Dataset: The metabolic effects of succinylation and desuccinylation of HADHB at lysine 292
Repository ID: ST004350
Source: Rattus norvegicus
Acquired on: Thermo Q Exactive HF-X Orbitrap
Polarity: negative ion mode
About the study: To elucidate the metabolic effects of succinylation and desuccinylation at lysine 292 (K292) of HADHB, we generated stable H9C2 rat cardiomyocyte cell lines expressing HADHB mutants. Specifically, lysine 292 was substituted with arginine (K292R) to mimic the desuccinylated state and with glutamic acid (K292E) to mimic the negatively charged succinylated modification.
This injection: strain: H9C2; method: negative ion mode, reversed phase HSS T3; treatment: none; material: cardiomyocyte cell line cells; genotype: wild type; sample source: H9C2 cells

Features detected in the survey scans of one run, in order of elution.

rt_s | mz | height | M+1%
460 | 344.2431 | 2.1e6 | 24
460 | 465.3009 | 1.4e6 | -
460 | 378.2337 | 7.5e5 | -
460 | 658.5122 | 4.9e5 | -
460 | 119.0337 | 5.0e6 | -
460 | 311.2584 | 2.1e6 | -
460 | 355.2627 | 1.6e6 | -
460 | 428.2812 | 1.5e6 | -
460 | 313.2753 | 1.2e6 | -
460 | 114.0551 | 7.4e5 | -
460 | 371.0448 | 5.4e5 | -
461 | 323.2579 | 3.5e6 | 19
461 | 379.1982 | 2.3e6 | 17
461 | 335.2260 | 1.9e6 | 22
461 | 279.2686 | 1.8e6 | -
461 | 356.2270 | 1.3e6 | 33
461 | 421.0197 | 7.1e5 | -
461 | 633.5056 | 5.4e5 | -
462 | 300.0258 | 1.2e6 | -
462 | 419.0213 | 9.7e5 | -
462 | 221.1036 | 9.4e5 | -
462 | 521.0830 | 7.4e5 | -
462 | 391.2332 | 6.3e5 | -
463 | 149.0088 | 3.5e6 | -
463 | 299.2575 | 3.1e6 | 25
463 | 339.3251 | 2.6e6 | 25
463 | 325.2731 | 2.2e6 | 16
463 | 721.1490 | 2.0e6 | 44
463 | 166.0396 | 1.3e6 | -
463 | 167.0368 | 1.1e6 | -
463 | 225.0615 | 8.8e5 | -
463 | 464.0154 | 5.4e5 | -
463 | 301.0228 | 5.3e5 | -
463 | 130.0399 | 5.3e6 | -
463 | 391.2614 | 4.8e6 | 25
463 | 157.0511 | 4.3e6 | -
463 | 172.0617 | 3.3e6 | -
463 | 133.0507 | 3.1e6 | -
463 | 92.0241 | 2.3e6 | -
463 | 719.1476 | 1.7e6 | 71
463 | 116.0241 | 1.6e6 | -
463 | 198.0782 | 1.6e6 | -
463 | 106.0484 | 1.4e6 | -
463 | 91.0292 | 1.2e6 | -
463 | 375.1837 | 9.8e5 | 32
463 | 188.0935 | 8.5e5 | -
463 | 196.0618 | 8.2e5 | -
463 | 330.2290 | 6.2e5 | -
463 | 183.0662 | 5.8e5 | -
463 | 597.5091 | 5.4e5 | -
463 | 174.0778 | 5.3e5 | -
464 | 310.2204 | 2.2e6 | 21
464 | 384.3116 | 1.4e6 | -
464 | 443.0647 | 8.0e5 | -
464 | 313.2188 | 5.0e5 | -
465 | 417.0244 | 6.1e5 | -
465 | 381.2469 | 5.1e5 | -
465 | 372.2565 | 4.9e5 | -
466 | 365.3411 | 3.3e6 | 29
466 | 108.0193 | 1.2e6 | -
466 | 402.3006 | 6.0e5 | -
466 | 574.4520 | 5.4e5 | -
466 | 445.0630 | 5.0e5 | -
466 | 335.1532 | 2.6e6 | 28
466 | 387.1615 | 2.2e6 | 31
466 | 307.1225 | 2.1e6 | 29
466 | 337.2026 | 1.6e6 | 24
467 | 365.2814 | 8.5e5 | -
467 | 250.1439 | 6.9e5 | -
467 | 233.1537 | 6.2e5 | -
467 | 790.5478 | 5.3e5 | -
468 | 314.0774 | 2.8e6 | -
468 | 571.1115 | 2.0e6 | 36
468 | 315.0741 | 1.5e6 | -
468 | 93.0005 | 1.3e6 | -
468 | 329.2323 | 1.3e6 | -
468 | 298.0470 | 6.2e5 | -
469 | 481.3301 | 1.8e6 | 33
469 | 281.2377 | 7.6e5 | -
469 | 341.3067 | 5.1e5 | -
469 | 89.0234 | 6.1e6 | 6
469 | 119.0337 | 5.6e6 | -
469 | 92.0104 | 3.5e6 | -
469 | 340.2855 | 1.8e6 | -
469 | 408.2463 | 9.4e5 | -
469 | 368.3167 | 6.8e5 | -
470 | 133.0507 | 5.8e6 | -
470 | 172.0618 | 5.0e6 | -
470 | 120.0557 | 4.6e6 | -
470 | 118.0397 | 4.2e6 | -
470 | 147.0666 | 4.2e6 | -
470 | 186.0772 | 4.1e6 | -
470 | 171.0665 | 3.9e6 | -
470 | 92.0242 | 3.8e6 | -
470 | 213.0888 | 3.0e6 | -
470 | 159.0666 | 3.0e6 | -
470 | 134.0348 | 2.7e6 | -
470 | 121.0505 | 2.5e6 | -
470 | 205.0728 | 2.5e6 | -
470 | 116.0241 | 2.5e6 | -
470 | 124.0505 | 2.4e6 | -
470 | 91.0292 | 2.2e6 | -
470 | 109.0395 | 2.1e6 | -
470 | 90.0085 | 2.1e6 | -
470 | 198.0782 | 2.1e6 | -
470 | 184.0621 | 2.1e6 | -
470 | 107.0242 | 2.0e6 | -
470 | 242.1762 | 2.0e6 | -
470 | 163.0615 | 1.9e6 | -
470 | 158.0462 | 1.9e6 | -
470 | 188.0936 | 1.6e6 | -
470 | 104.0244 | 1.5e6 | -
470 | 122.0350 | 1.5e6 | -
470 | 237.0901 | 1.4e6 | -
470 | 252.1004 | 1.3e6 | -
470 | 161.0823 | 1.2e6 | -
470 | 143.0350 | 1.1e6 | -
470 | 313.2373 | 1.1e6 | -
470 | 148.0510 | 1.1e6 | -
470 | 155.0351 | 1.1e6 | -
470 | 105.0446 | 9.7e5 | -
470 | 173.0461 | 9.7e5 | -
470 | 157.1221 | 9.3e5 | -
470 | 149.0460 | 9.3e5 | -
470 | 161.0454 | 9.0e5 | -
470 | 146.0713 | 8.4e5 | -
470 | 160.0619 | 8.0e5 | -
470 | 187.0615 | 7.6e5 | -
470 | 185.0824 | 7.5e5 | -
470 | 199.0726 | 7.0e5 | -
470 | 159.0302 | 6.6e5 | -
470 | 156.0557 | 6.2e5 | -
470 | 132.0193 | 5.9e5 | -
470 | 422.2565 | 5.4e5 | -
470 | 150.0298 | 5.1e5 | -
471 | 293.2475 | 2.6e6 | 21
471 | 407.2479 | 2.2e6 | -
471 | 381.3361 | 7.2e5 | -
472 | 141.0163 | 6.6e5 | -
472 | 337.3111 | 2.7e6 | 21
472 | 313.2748 | 1.1e6 | -
472 | 304.2347 | 1.1e6 | -
472 | 225.0072 | 5.4e5 | -
473 | 295.2280 | 1.7e6 | -
474 | 422.2235 | 1.7e6 | -
474 | 339.2529 | 9.6e5 | -
474 | 476.3051 | 8.9e5 | -
474 | 433.0379 | 7.8e5 | -
474 | 573.4851 | 6.7e5 | -
475 | 390.2677 | 5.1e6 | -
475 | 406.2429 | 4.6e6 | -
475 | 489.2791 | 4.0e6 | -
475 | 119.0339 | 4.0e6 | -
475 | 474.3602 | 2.6e6 | -
475 | 446.3308 | 2.1e6 | -
475 | 323.2581 | 2.1e6 | -
475 | 269.2113 | 2.0e6 | -
475 | 309.2427 | 1.6e6 | -
475 | 356.2629 | 1.6e6 | -
475 | 349.2403 | 1.1e6 | -
475 | 354.2467 | 7.5e5 | -
475 | 401.2720 | 7.0e5 | -
475 | 760.5180 | 6.7e5 | -
475 | 396.2656 | 6.0e5 | -
475 | 315.2542 | 3.3e6 | 32
475 | 355.1578 | 3.1e6 | -
475 | 771.5132 | 2.7e6 | -
475 | 291.2101 | 2.6e6 | -
475 | 339.2893 | 1.6e6 | -
475 | 724.5282 | 1.5e6 | -
475 | 369.3014 | 1.3e6 | -
475 | 447.3346 | 1.1e6 | -
475 | 472.3470 | 1.1e6 | -
475 | 293.2069 | 9.8e5 | -
475 | 416.2845 | 7.7e5 | -
475 | 792.7477 | 7.2e5 | -
475 | 395.2611 | 6.2e5 | -
475 | 525.0516 | 6.1e5 | -
476 | 172.0617 | 6.8e6 | -
476 | 186.0772 | 6.6e6 | -
476 | 130.0399 | 6.2e6 | -
476 | 118.0398 | 5.8e6 | -
476 | 171.0666 | 5.6e6 | -
476 | 213.0888 | 5.0e6 | -
476 | 132.0554 | 5.0e6 | -
476 | 133.0507 | 4.9e6 | -
476 | 121.0507 | 4.4e6 | -
476 | 90.0085 | 4.4e6 | -
476 | 147.0666 | 4.3e6 | -
476 | 225.0887 | 3.9e6 | -
476 | 198.0782 | 3.9e6 | -
476 | 120.0558 | 3.7e6 | -
476 | 184.0623 | 3.7e6 | -
476 | 159.0671 | 3.6e6 | -
476 | 269.2490 | 3.1e6 | 18
476 | 116.0241 | 2.8e6 | -
476 | 158.0461 | 2.3e6 | -
476 | 212.0936 | 2.3e6 | -
476 | 237.0893 | 2.3e6 | -
476 | 163.0614 | 2.2e6 | -
